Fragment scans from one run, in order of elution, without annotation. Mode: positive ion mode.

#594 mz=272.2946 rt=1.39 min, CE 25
**25-100%** 272.295
**5-25%** 214.006,254.248
**0-5%** 101.029,106.854,178.166

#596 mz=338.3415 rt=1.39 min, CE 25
**25-100%** 81.071,83.086,88.113,95.086,97.065,97.102,121.102,303.303,321.315,338.341
**5-25%** 98.132,134.904,145.859,309.764

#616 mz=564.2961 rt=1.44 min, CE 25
**25-100%** 119.086
**5-25%** 97.480,97.485,100.818,133.065,215.483,327.937
**0-5%** 91.142,92.379,192.270

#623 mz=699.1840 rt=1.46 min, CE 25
**25-100%** 699.182
**5-25%** 162.936,253.147,274.262,311.274,320.683,579.179

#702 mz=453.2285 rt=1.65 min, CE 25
**25-100%** 97.484,102.128
**5-25%** 170.691,181.629,195.416,278.398,308.572,432.799

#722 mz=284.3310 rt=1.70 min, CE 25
**25-100%** 284.331
**0-5%** 284.264,284.297,284.305

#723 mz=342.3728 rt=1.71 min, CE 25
**25-100%** 342.373
**0-5%** 85.590,97.481

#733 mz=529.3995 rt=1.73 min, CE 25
**25-100%** 184.074
**0-5%** 86.097

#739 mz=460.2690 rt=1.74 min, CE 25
**25-100%** 119.086,135.081
**5-25%** 148.929,153.179,203.175,217.274,293.205,293.830,391.159

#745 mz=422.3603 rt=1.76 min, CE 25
**25-100%** 422.361
**0-5%** 97.482

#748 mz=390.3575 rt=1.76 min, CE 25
**25-100%** 390.358
**5-25%** 298.311
**0-5%** 86.061,166.107,342.336

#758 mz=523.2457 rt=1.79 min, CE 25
**25-100%** 184.074,523.245
**5-25%** 104.108,185.077

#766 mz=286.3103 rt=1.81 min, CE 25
**25-100%** 286.311
**0-5%** 268.300

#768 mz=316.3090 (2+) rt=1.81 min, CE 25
**25-100%** 140.144,316.310,492.476
**5-25%** 493.478
**0-5%** 97.482,259.750,266.894,295.286,450.426

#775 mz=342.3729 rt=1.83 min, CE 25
**25-100%** 342.373
**0-5%** 85.590,283.263

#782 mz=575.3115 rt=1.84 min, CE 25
**25-100%** 119.086
**5-25%** 133.065,170.113,263.129,397.204,488.327,533.651,554.796

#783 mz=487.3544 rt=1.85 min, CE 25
**25-100%** 346.333
**5-25%** 133.101,487.361
**0-5%** 134.105,148.096

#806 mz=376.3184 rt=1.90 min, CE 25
**25-100%** 376.319
**0-5%** 82.530,194.618,266.335,316.444

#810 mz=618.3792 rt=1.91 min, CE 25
**25-100%** 88.113

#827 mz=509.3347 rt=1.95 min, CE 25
**25-100%** 466.293
**5-25%** 346.333,368.286,448.282,509.337
**0-5%** 89.060,120.967,195.003

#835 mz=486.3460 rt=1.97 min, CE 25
**25-100%** 345.328
**5-25%** 314.332

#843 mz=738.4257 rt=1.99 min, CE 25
**25-100%** 102.128

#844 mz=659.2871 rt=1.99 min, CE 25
**25-100%** 659.288
**0-5%** 391.166

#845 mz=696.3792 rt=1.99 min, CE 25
**25-100%** 525.180,581.245,637.304
**5-25%** 121.885,216.990,242.056,279.899,514.485

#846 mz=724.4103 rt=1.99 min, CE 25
**25-100%** 88.113

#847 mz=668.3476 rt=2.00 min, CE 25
**25-100%** 525.181,581.243,637.306
**5-25%** 393.086

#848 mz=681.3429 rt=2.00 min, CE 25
**25-100%** 362.367,497.530,525.186,546.886,581.241,582.245,638.309

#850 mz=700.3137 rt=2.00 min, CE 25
**25-100%** 659.288
**5-25%** 700.309

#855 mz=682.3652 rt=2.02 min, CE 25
**25-100%** 581.243,637.306
**5-25%** 393.086,525.180
**0-5%** 682.361

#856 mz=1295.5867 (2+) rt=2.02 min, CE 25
**25-100%** 659.288
**5-25%** 700.314

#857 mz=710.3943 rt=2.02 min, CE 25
**25-100%** 112.945,408.878,581.238,637.305

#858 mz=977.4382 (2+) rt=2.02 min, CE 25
**25-100%** 659.288,660.292
**0-5%** 97.480,661.294,700.311

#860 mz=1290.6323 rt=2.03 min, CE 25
**25-100%** 581.243,637.306
**5-25%** 525.181
**0-5%** 581.336,637.413

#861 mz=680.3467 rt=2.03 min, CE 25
**25-100%** 525.176,581.243,637.303
**5-25%** 135.077,184.074,250.175,350.050,425.453,580.820,614.002,633.376

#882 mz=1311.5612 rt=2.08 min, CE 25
**25-100%** 675.263
**5-25%** 75.029,98.118,154.008,155.879,346.071,659.285,675.166,739.482,767.789,871.971

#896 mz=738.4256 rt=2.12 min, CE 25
**25-100%** 102.128

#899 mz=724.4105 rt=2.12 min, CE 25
**25-100%** 88.113

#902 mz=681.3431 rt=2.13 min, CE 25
**25-100%** 105.012,293.898,448.305,492.871

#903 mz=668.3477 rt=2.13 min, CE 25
**25-100%** 525.181,581.243,637.305
**5-25%** 393.085
**0-5%** 184.073,337.023

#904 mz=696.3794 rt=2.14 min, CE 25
**25-100%** 79.896,207.947,270.291,313.889,581.244

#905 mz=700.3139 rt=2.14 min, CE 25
**25-100%** 659.287
**5-25%** 77.754,89.205,97.481,107.792,112.199,112.384,182.582,184.073,281.371,340.091

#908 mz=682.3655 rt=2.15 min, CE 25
**25-100%** 581.244,637.304
**5-25%** 82.107,89.060,203.958,229.091,409.341,517.498,525.179

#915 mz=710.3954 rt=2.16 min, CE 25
**25-100%** 132.003,134.843,190.081,228.285,710.391

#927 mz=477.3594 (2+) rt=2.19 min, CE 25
**25-100%** 85.629,89.060,97.482,102.128,133.086,580.826
**5-25%** 75.450,81.181,83.405,93.235,96.922,155.242,160.213,181.867,283.134,494.617,552.889,784.337

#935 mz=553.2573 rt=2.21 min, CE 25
**25-100%** 553.254
**0-5%** 290.218,364.051

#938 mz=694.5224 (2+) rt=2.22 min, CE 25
**25-100%** 97.479,97.484,108.086,115.076,117.091,149.997,175.133,184.074,225.661,233.175,368.391,389.932,410.116,580.788,580.880,869.458,1153.403
**5-25%** 594.410

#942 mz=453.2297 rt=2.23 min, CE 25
**25-100%** 102.128
**0-5%** 101.029,159.191,316.871

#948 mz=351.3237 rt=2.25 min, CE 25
**25-100%** 351.323
**5-25%** 102.128
**0-5%** 90.977,186.867,243.916,245.989,295.261

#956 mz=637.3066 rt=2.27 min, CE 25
**25-100%** 525.181,581.243
**5-25%** 184.072,337.023,393.087,637.303

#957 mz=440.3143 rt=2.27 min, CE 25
**25-100%** 77.892,97.482,128.469,131.642,141.360,166.533,180.191,407.040

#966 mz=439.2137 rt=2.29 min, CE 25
**25-100%** 88.113,102.128
**5-25%** 258.750,274.992

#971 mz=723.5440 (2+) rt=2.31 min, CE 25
**25-100%** 87.045,97.484,99.081,101.097,115.076,117.091,157.122,175.133,233.175,419.007,580.777,580.863,1206.567,1329.960
**5-25%** 681.237

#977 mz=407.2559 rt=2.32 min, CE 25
**25-100%** 127.016,165.031,407.256
**5-25%** 95.086,183.042,361.326
**0-5%** 280.877,347.933,401.667

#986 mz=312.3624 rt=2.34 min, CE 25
**25-100%** 312.362
**0-5%** 154.897,160.929,257.731

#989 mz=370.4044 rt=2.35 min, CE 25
**25-100%** 370.405
**0-5%** 154.475,172.999,178.491,303.787

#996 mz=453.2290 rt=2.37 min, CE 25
**25-100%** 102.128
**0-5%** 97.481

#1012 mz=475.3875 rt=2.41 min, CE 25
**25-100%** 194.115
**5-25%** 179.074,254.309,309.026,447.128,450.920

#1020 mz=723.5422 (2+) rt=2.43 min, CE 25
**25-100%** 87.045,97.482,99.081,101.096,108.086,115.076,117.092,157.122,175.132,233.175,729.388,962.557
**5-25%** 102.563,354.583,396.604,443.956,481.149,982.435

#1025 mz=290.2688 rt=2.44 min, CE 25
**25-100%** 290.268
**5-25%** 79.046,90.977,122.081,173.806,233.037,242.247

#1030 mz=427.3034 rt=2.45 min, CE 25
**25-100%** 427.304
**5-25%** 324.325
**0-5%** 152.047,186.878

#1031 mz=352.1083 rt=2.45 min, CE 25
**25-100%** 102.128
**5-25%** 97.484
**0-5%** 97.470,97.479,133.475,144.738,159.990,244.513

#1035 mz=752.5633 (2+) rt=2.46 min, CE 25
**25-100%** 87.045,97.483,99.081,102.651,108.086,115.076,117.091,157.123,175.133,182.688,233.175,301.530,354.914,608.798
**5-25%** 101.097,102.828,108.463,117.553

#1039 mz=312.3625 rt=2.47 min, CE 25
**25-100%** 312.362
**0-5%** 97.481,244.872

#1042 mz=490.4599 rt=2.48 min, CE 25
**25-100%** 351.323,490.459
**5-25%** 140.144,377.339

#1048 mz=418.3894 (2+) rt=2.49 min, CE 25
**25-100%** 418.389
**5-25%** 90.977,97.483,176.400,186.472,327.653,580.782,793.221
**0-5%** 102.649,112.795,183.885

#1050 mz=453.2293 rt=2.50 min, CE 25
**25-100%** 102.128
**5-25%** 230.935
**0-5%** 110.848,260.004

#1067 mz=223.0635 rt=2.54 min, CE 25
**25-100%** 164.930,205.159,223.062

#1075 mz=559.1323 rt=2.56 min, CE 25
**25-100%** 559.132
**5-25%** 97.482
**0-5%** 88.737,104.565,124.479,182.866

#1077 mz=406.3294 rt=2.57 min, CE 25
**25-100%** 360.325,406.328
**5-25%** 99.045,144.915,392.938

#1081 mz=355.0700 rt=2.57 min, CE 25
**25-100%** 86.061,91.058,285.010,338.342,355.070
**5-25%** 114.074,268.978,303.021
**0-5%** 81.070,83.086,97.101,111.117,270.315,284.979

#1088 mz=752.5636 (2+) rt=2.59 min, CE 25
**25-100%** 87.045,99.081,108.086,115.076,117.091,157.123,175.133,233.175
**5-25%** 96.732,97.480,101.097,137.107,154.446,184.074,291.216,508.364,545.326,1020.176

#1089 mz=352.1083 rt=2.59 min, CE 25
**25-100%** 102.128
**5-25%** 119.869,285.025

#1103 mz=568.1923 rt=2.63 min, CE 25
**25-100%** 97.482,198.210,237.836,259.392

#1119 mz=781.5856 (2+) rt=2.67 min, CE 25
**25-100%** 87.045,97.479,97.485,99.081,108.086,115.076,117.091,157.123,175.133,233.175
**5-25%** 89.026,106.433,184.073,215.064,286.256,545.845,1195.939,1414.747

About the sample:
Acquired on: Thermo Q Exactive Orbitrap
Method: positive ion mode
Run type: pooled QC
This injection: material: Renal cancer cells (RCC4); chromatography: Reversed phase; ACQUITY UPLC CSH C18 (150 x 2.1mm,1.7um)
Data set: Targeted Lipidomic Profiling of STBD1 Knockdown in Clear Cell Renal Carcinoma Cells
